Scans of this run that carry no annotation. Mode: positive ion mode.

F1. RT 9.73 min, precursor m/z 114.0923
94.0539=0.18; 114.0906=1.00

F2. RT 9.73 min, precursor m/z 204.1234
87.0466=0.19; 93.0424=0.17; 101.0639=0.26; 130.0879=0.09; 133.9729=0.18; 135.0635=0.13; 135.9870=0.22; 137.1137=0.09; 143.0737=0.21; 144.1013=0.34
146.0857=0.11; 147.0870=0.16; 148.1183=0.19; 158.1521=0.16; 160.0529=0.20; 162.1038=0.28; 162.1523=0.04; 163.0929=0.09; 163.1118=0.14; 164.1584=0.12
176.0819=0.07; 186.1110=0.20; 186.1299=0.19; 187.0696=0.05; 189.0926=0.12; 189.1227=0.23; 204.1254=1.00

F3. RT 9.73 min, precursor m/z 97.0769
96.0580=0.23; 97.0764=1.00

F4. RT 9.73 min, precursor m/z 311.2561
114.1014=0.12; 122.0743=0.12; 163.1183=0.15; 172.0219=0.13; 172.0949=0.17; 173.0926=0.15; 175.0388=0.21; 177.0091=0.11; 177.0514=0.17; 188.1806=0.16
194.0815=0.14; 194.1230=0.11; 200.0734=0.18; 200.1522=0.16; 209.1531=0.18; 211.1677=0.11; 224.1389=0.13; 229.1039=0.11; 239.1418=0.11; 242.8391=0.15
243.9433=0.12; 254.1008=0.16; 273.1394=0.13; 295.2245=0.12; 296.1475=0.17; 309.1690=0.12; 309.2874=0.12; 311.2599=1.00

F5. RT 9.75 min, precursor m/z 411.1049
83.0205=0.23; 90.9752=0.23; 172.0999=0.31; 190.9065=0.23; 191.1758=0.20; 216.1248=0.26; 217.0757=0.23; 228.9713=0.35; 243.0434=0.22; 243.9616=0.24
254.1104=0.39; 265.1259=0.23; 265.2684=0.28; 278.0699=0.25; 280.9583=0.23; 310.2703=0.21; 313.1450=0.22; 322.8551=0.29; 335.1475=0.21; 338.3397=0.23
349.1985=0.21; 368.3947=0.23; 378.3285=0.22; 381.0475=0.70; 395.2813=0.21; 409.3400=0.41; 409.4112=0.21; 411.1005=1.00

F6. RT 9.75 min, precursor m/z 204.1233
87.0479=0.21; 97.0777=0.20; 101.0590=0.28; 111.0659=0.18; 123.0536=0.24; 130.0849=0.20; 136.0889=0.17; 137.9832=0.14; 144.1006=0.20; 145.9510=0.21
160.0502=0.24; 161.0755=0.21; 162.0711=0.17; 162.1077=0.28; 162.9023=0.24; 163.0943=0.26; 163.9571=0.16; 164.1302=0.14; 169.0904=0.22; 173.1029=0.20
179.9891=0.29; 186.0999=0.11; 204.1251=1.00

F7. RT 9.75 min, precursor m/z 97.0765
81.0613=0.22; 97.0769=1.00

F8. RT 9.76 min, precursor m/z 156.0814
79.0549=0.11; 109.0782=0.10; 111.0890=0.10; 113.0716=0.12; 114.0695=0.13; 131.0594=0.09; 138.1000=0.13; 154.0708=0.14; 156.0817=1.00

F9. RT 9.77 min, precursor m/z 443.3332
85.1020=0.07; 90.9809=0.10; 165.1147=0.07; 180.0743=0.07; 189.0486=0.10; 189.0732=0.07; 198.1207=0.08; 200.8698=0.07; 202.0860=0.08; 205.1071=0.07
217.0463=0.09; 242.9317=0.09; 251.0896=0.07; 254.1071=0.09; 299.1241=0.08; 307.1474=0.07; 308.8955=0.07; 349.1538=0.07; 357.1413=0.08; 373.2374=0.08
375.2527=0.07; 381.1371=0.09; 411.0609=0.07; 412.0825=0.08; 441.1168=0.15; 441.1855=0.09; 441.3164=0.12; 443.3363=1.00

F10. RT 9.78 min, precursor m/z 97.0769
87.3114=0.03; 97.0758=1.00

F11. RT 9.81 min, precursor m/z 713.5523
99.0822=0.05; 157.0739=0.03; 188.1562=0.03; 202.9521=0.04; 260.2480=0.03; 284.9583=0.03; 285.1900=0.03; 300.8912=0.04; 323.2607=0.07; 335.2790=0.03
337.2184=0.04; 412.3477=0.03; 427.3173=0.04; 501.4030=0.03; 509.3853=0.04; 510.5570=0.04; 577.5031=0.03; 679.5309=0.04; 680.5573=0.05; 688.1328=0.04
695.4429=0.06; 710.5357=0.03; 710.5949=0.03; 711.2814=0.04; 711.4450=0.05; 711.5741=0.32; 711.9338=0.04; 713.5563=1.00

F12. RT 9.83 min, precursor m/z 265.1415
101.0630=0.20; 129.0080=0.22; 135.0820=0.17; 166.0821=0.20; 168.0788=0.09; 185.1359=0.21; 194.1093=0.20; 196.2061=0.19; 201.1294=0.17; 203.2128=0.09
207.1224=0.19; 208.1366=0.12; 213.1252=0.22; 224.1241=0.15; 226.1047=0.20; 247.1364=0.18; 249.1470=0.15; 263.1263=0.13; 265.1409=1.00

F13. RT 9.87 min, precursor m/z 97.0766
97.0542=0.17; 97.0779=1.00

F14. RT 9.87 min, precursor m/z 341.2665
80.9504=0.12; 97.0679=0.21; 109.0803=0.18; 110.0729=0.13; 125.0798=0.12; 126.9656=0.15; 131.0640=0.21; 147.0049=0.14; 175.9552=0.14; 177.1571=0.13
185.0924=0.14; 203.0651=0.25; 205.0360=0.11; 206.8905=0.11; 216.9222=0.14; 239.2092=0.18; 240.1602=0.12; 281.1283=0.13; 285.1425=0.22; 288.2057=0.11
296.1472=0.13; 298.9970=0.12; 299.1621=0.12; 301.1357=0.13; 301.2038=0.19; 326.2001=0.11; 339.2435=0.11; 341.2667=1.00

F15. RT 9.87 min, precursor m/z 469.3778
107.9660=0.20; 158.9655=0.21; 172.0843=0.20; 185.8966=0.17; 190.1097=0.24; 197.9977=0.23; 217.0904=0.23; 226.9617=0.26; 240.0894=0.23; 241.1379=0.19
254.0952=0.25; 258.1352=0.22; 283.1620=0.19; 287.1671=0.21; 287.1974=0.50; 288.1922=0.23; 289.1819=0.21; 298.3442=0.19; 343.2392=0.20; 376.1045=0.22
399.2160=0.17; 429.3384=0.20; 432.3618=0.17; 451.3626=0.21; 467.3104=0.21; 467.4048=0.27; 467.5317=0.20; 469.3784=1.00

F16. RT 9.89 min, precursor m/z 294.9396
88.0561=0.13; 90.9769=0.72; 95.0494=0.27; 95.0920=0.32; 155.1042=0.27; 158.9639=0.77; 168.0684=0.15; 169.0440=0.17; 170.0718=0.22; 183.0184=0.20
206.0936=0.17; 208.0590=0.28; 210.0943=0.16; 225.1132=0.20; 226.9514=1.00; 228.9585=0.23; 236.1505=0.19; 238.1068=0.19; 240.1419=0.15; 249.1405=0.23
254.1011=0.15; 255.1371=0.16; 266.1500=0.24; 267.1532=0.22; 278.1331=0.14; 289.9907=0.20; 293.0933=0.20; 293.1852=0.23

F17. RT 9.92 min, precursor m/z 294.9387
80.9493=0.18; 90.9777=0.51; 112.9554=0.17; 149.0974=0.15; 158.9646=0.78; 162.1067=0.15; 178.0872=0.16; 181.0897=0.16; 183.0803=0.11; 193.1464=0.21
207.1367=0.13; 211.1069=0.14; 213.1076=0.14; 226.9538=1.00; 227.9545=0.33; 236.1444=0.18; 238.1006=0.12; 248.0152=0.18; 251.0993=0.06; 253.1638=0.16
254.1018=0.21; 256.0792=0.16; 260.0297=0.20; 276.1143=0.09; 290.1938=0.17; 293.1477=0.14

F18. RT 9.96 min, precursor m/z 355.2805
111.0932=0.25; 117.0228=0.26; 155.0026=0.17; 162.9886=0.22; 168.8682=0.17; 196.1251=0.29; 203.1105=0.21; 214.9223=0.24; 222.0571=0.28; 232.8886=0.24
232.9231=0.19; 268.8715=0.35; 272.9815=0.20; 276.8712=0.19; 277.1888=0.24; 290.8002=0.24; 296.1546=0.17; 309.0774=0.22; 314.0428=0.17; 314.1978=0.20
331.1741=0.24; 331.9234=0.30; 333.9113=0.20; 340.3503=0.17; 351.1964=0.25; 353.0841=0.22; 353.2037=0.21; 355.2837=1.00

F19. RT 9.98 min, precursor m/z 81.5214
79.0182=1.00; 80.0140=0.09

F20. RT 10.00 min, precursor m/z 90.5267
78.0030=0.13; 78.9996=0.10; 79.0176=0.66; 79.9979=0.04; 81.0129=0.05; 82.9968=0.08; 87.0052=0.33; 88.0040=0.36; 88.0237=1.00; 89.0013=0.14
89.0137=0.09

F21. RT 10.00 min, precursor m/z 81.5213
79.0192=1.00; 79.5150=0.13

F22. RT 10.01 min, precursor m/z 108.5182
77.0002=0.18; 77.9977=0.22; 79.9375=0.09; 80.9378=0.10; 82.9968=0.23; 86.0035=0.15; 86.0287=0.19; 87.0066=0.21; 89.0082=0.20; 90.0068=0.20
91.0301=0.05; 95.0143=0.19; 96.0093=0.22; 96.9445=0.11; 96.9973=0.19; 97.0286=0.17; 98.0146=1.00; 99.1136=0.11; 99.8890=0.12; 99.9506=0.16

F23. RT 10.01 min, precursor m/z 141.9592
84.9626=0.30; 88.0187=0.33; 97.9493=0.28; 97.9695=1.00; 100.9315=0.41; 106.9417=0.19; 107.0398=0.26; 108.9629=0.26; 109.9594=0.33; 113.9655=0.51
114.0863=0.21; 115.9629=0.57; 115.9819=0.33; 116.9603=0.22; 116.9753=0.24; 117.9492=0.17; 117.9643=0.23; 118.9432=0.43; 123.0579=0.20; 123.9549=0.32
123.9969=0.07; 125.9706=0.27; 126.9723=0.27; 127.9771=0.25; 129.9532=0.31; 131.9690=0.20; 140.0387=0.39; 141.9574=0.72

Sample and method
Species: Homo sapiens
Instrument: maXis
Preparation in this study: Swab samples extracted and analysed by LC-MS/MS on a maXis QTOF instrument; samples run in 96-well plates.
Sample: material: skin of right hand
Title: Amazon skin and environmental samples
Keywords: Amazon, skin, environment
